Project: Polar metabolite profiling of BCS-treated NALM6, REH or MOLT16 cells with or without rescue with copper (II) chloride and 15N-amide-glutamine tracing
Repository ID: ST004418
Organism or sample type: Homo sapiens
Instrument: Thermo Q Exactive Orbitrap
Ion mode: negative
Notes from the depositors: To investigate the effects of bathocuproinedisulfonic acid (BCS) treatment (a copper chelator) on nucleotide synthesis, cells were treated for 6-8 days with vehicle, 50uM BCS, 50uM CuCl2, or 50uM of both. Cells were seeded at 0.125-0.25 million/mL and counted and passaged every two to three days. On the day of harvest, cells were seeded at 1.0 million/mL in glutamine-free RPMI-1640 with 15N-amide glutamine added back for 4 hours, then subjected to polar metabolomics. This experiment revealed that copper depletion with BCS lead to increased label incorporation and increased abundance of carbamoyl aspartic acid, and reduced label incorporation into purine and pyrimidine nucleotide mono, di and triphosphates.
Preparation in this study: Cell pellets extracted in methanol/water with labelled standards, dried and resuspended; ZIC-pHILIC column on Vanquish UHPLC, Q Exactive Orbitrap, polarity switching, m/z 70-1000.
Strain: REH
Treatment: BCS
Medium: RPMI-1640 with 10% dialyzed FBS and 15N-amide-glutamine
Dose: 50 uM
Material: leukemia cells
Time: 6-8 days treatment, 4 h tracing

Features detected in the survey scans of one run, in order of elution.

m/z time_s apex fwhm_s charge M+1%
281.052 666 1.8e5 8 - -
226.019 666 1.6e5 4 - -
713.503 666 1.5e5 13 - -
244.962 666 1.4e5 9 - -
565.049 667 1.6e6 13 - -
379.033 667 1.4e6 30 - -
422.792 667 3.2e5 15 - -
351.038 668 1.8e6 40 - -
735.981 668 1.8e6 13 1 44
319.044 668 1.3e6 19 - -
279.053 668 1.1e6 25 - -
134.049 668 6.8e5 16 - -
350.042 668 5.2e5 37 - -
367.486 668 4.5e5 10 2 26
89.006 668 3.7e5 15 - -
289.116 668 2.5e5 12 - -
228.985 668 2.0e5 12 - -
158.926 668 2.0e5 15 - -
156.014 668 1.5e5 9 - -
392.904 669 5.7e5 13 1 23
88.988 669 1.9e6 34 - -
264.473 669 1.7e6 14 - -
307.048 669 1.2e6 19 - -
426.023 669 1.1e6 15 1 14
72.993 669 9.9e5 18 - -
157.013 669 8.2e5 44 - -
438.983 669 6.4e5 10 - -
457.997 669 5.8e5 15 - -
423.047 669 5.6e5 15 - -
278.057 669 3.8e5 9 - -
423.062 669 3.7e5 19 - -
423.248 669 2.8e5 6 - -
380.037 669 2.6e5 16 - -
533.093 669 2.4e5 16 - -
439.023 669 1.8e5 16 - -
262.527 669 1.5e5 12 - -
509.989 669 1.5e5 15 - -
363.069 671 1.7e6 24 1 13
209.020 671 1.3e6 19 - -
96.970 671 1.2e6 10 - -
78.959 671 5.0e5 12 - -
207.024 671 4.1e5 15 - -
135.040 671 4.0e5 9 - -
403.992 671 2.9e5 13 - -
368.484 671 2.6e5 9 - -
385.093 671 2.5e5 19 - -
161.028 671 2.4e5 16 - -
307.068 671 2.0e5 11 - -
264.974 672 3.4e5 10 - -
325.071 672 9.2e5 21 - -
308.979 672 6.0e5 13 - -
459.002 672 4.7e5 44 - -
426.032 672 2.5e5 15 - -
421.998 672 2.0e5 6 - -
320.080 672 1.4e5 14 - -
423.259 673 2.2e5 5 - -
272.001 674 8.1e5 13 - -
176.021 674 2.6e5 15 - -
211.002 674 2.5e5 21 - -
81.046 674 2.2e5 21 - -
104.036 674 2.1e5 9 - -
424.056 674 2.0e5 9 - -
458.041 674 1.6e5 15 - -
266.052 674 1.4e5 14 - -
258.985 674 1.4e5 7 - -
228.997 675 1.1e6 46 1 10
310.989 675 3.6e5 44 - -
303.036 675 3.2e5 18 - -
480.023 675 3.1e5 13 - -
323.077 675 2.8e5 16 - -
135.047 675 2.0e5 13 - -
114.021 675 1.9e5 76 - -
334.042 675 1.5e5 12 - -
423.070 676 1.6e5 21 - -
99.009 677 7.6e5 7 - -
291.084 677 5.6e5 31 1 16
380.065 677 2.7e5 21 1 35
576.031 677 2.4e5 7 - -
423.250 677 2.1e5 15 - -
199.172 677 1.9e5 235 - -
90.971 677 1.5e5 7 - -
349.055 677 1.5e5 12 - -
234.063 677 1.5e5 12 - -
257.982 678 2.2e6 3 1 14
87.009 678 1.1e6 7 - -
368.009 678 7.5e5 14 1 19
602.988 678 6.4e5 3 1 20
363.038 678 6.3e5 19 - -
309.047 678 2.3e5 14 - -
350.976 678 2.1e5 3 - -
362.042 678 1.9e5 21 - -
335.074 679 5.7e5 15 1 16
259.023 679 4.1e5 13 - -
267.036 679 1.5e5 12 - -
449.035 681 1.9e5 10 - -
667.025 681 2.1e5 33 - -
132.032 681 2.1e5 16 - -
197.978 681 1.7e5 9 - -
424.056 681 1.5e5 4 - -
467.046 681 1.4e5 13 - -
135.014 681 1.4e5 7 - -
241.013 682 1.5e6 12 1 9
317.016 682 2.9e5 14 1 25
128.001 684 2.3e6 15 - -
201.053 684 8.5e5 12 - -
391.033 684 7.9e5 12 1 16
357.971 684 7.0e5 16 - -
381.049 684 2.8e5 4 - -
360.106 684 2.1e5 12 - -
135.058 684 1.6e5 186 - -
205.048 684 1.6e5 16 - -
602.988 685 6.0e5 4 1 21
580.026 685 1.7e5 12 - -
96.970 685 8.5e5 19 - -
678.083 685 4.5e5 12 1 22
471.065 685 3.4e5 13 - -
372.004 685 3.1e5 14 1 21
341.073 687 6.1e5 15 - -
438.995 687 1.4e5 28 - -
700.066 687 1.4e5 13 - -
470.061 688 2.0e6 12 - -
261.949 688 1.1e6 17 1 10
468.067 688 4.6e5 13 - -
352.042 688 2.0e5 32 - -
362.998 689 3.4e5 11 - -
303.084 690 9.8e5 12 - -
154.977 690 3.6e5 13 - -
258.985 690 1.9e5 5 - -
115.042 690 1.7e5 195 - -
93.035 690 1.7e5 88 - -
229.987 690 1.4e5 4 - -
162.042 690 1.4e5 27 - -
135.038 691 6.3e5 12 - -
214.018 691 5.3e5 40 - -
285.074 691 3.8e5 12 1 15
135.074 691 3.6e5 6 - -
277.057 691 2.5e5 15 - -
232.028 691 2.3e5 25 - -
293.050 691 1.9e5 21 - -
206.032 693 1.2e6 19 1 11
99.009 693 6.5e5 10 - -
134.047 693 6.1e5 13 - -
184.987 693 4.9e5 16 - -
237.026 693 4.7e5 24 - -
634.216 693 3.5e5 13 1 29
359.074 693 3.5e5 16 - -
158.011 693 2.3e5 39 - -
197.978 693 1.8e5 21 - -
451.074 694 1.8e5 18 - -
334.011 694 1.5e6 11 - -
334.023 694 4.5e5 11 1 16
316.012 694 2.6e5 11 - -
368.977 694 2.1e5 9 - -
360.058 694 1.9e5 15 - -
200.987 694 1.5e5 41 - -
643.118 695 2.6e5 12 1 28
257.982 696 1.8e6 3 1 11
421.043 696 1.2e6 20 - -
149.011 696 7.5e5 13 - -
403.032 696 7.3e5 20 - -
405.032 696 4.4e5 18 - -
134.990 696 3.1e5 10 - -
246.991 696 2.7e5 9 - -
365.018 696 2.4e5 12 1 20
319.012 696 1.9e5 7 - -
213.021 696 1.5e5 30 - -
350.054 697 1.6e5 16 - -
135.037 697 5.4e5 16 - -
263.022 697 4.6e5 12 - -
235.047 697 3.8e5 15 - -
423.040 697 3.7e5 9 - -
303.017 697 2.5e5 6 - -
239.005 697 2.4e5 28 - -
332.044 697 1.7e5 15 - -
295.031 697 1.4e5 7 - -
488.052 698 2.9e5 16 1 31
188.021 699 9.3e5 43 - -
76.970 699 5.9e5 61 - -
112.990 699 2.9e5 21 - -
126.021 699 2.5e5 77 - -
197.997 699 1.9e5 33 - -
261.967 699 1.5e5 13 - -
334.048 699 1.4e5 14 - -
426.070 700 2.2e5 28 - -
100.986 700 1.8e5 36 - -
170.011 700 1.6e5 36 - -
265.057 701 1.7e5 10 - -
335.043 702 5.7e5 19 1 12
135.038 702 5.0e5 6 - -
333.047 703 1.7e5 19 - -
337.023 703 6.7e5 8 - -
144.032 703 2.7e5 36 - -
367.051 703 2.5e5 16 - -
179.021 703 2.1e5 9 - -
336.026 703 2.0e5 6 - -
338.067 703 1.4e5 8 - -
439.035 705 7.5e5 9 1 14
165.033 705 3.9e5 10 - -
135.037 705 3.5e5 9 - -
109.042 705 2.1e5 482 - -
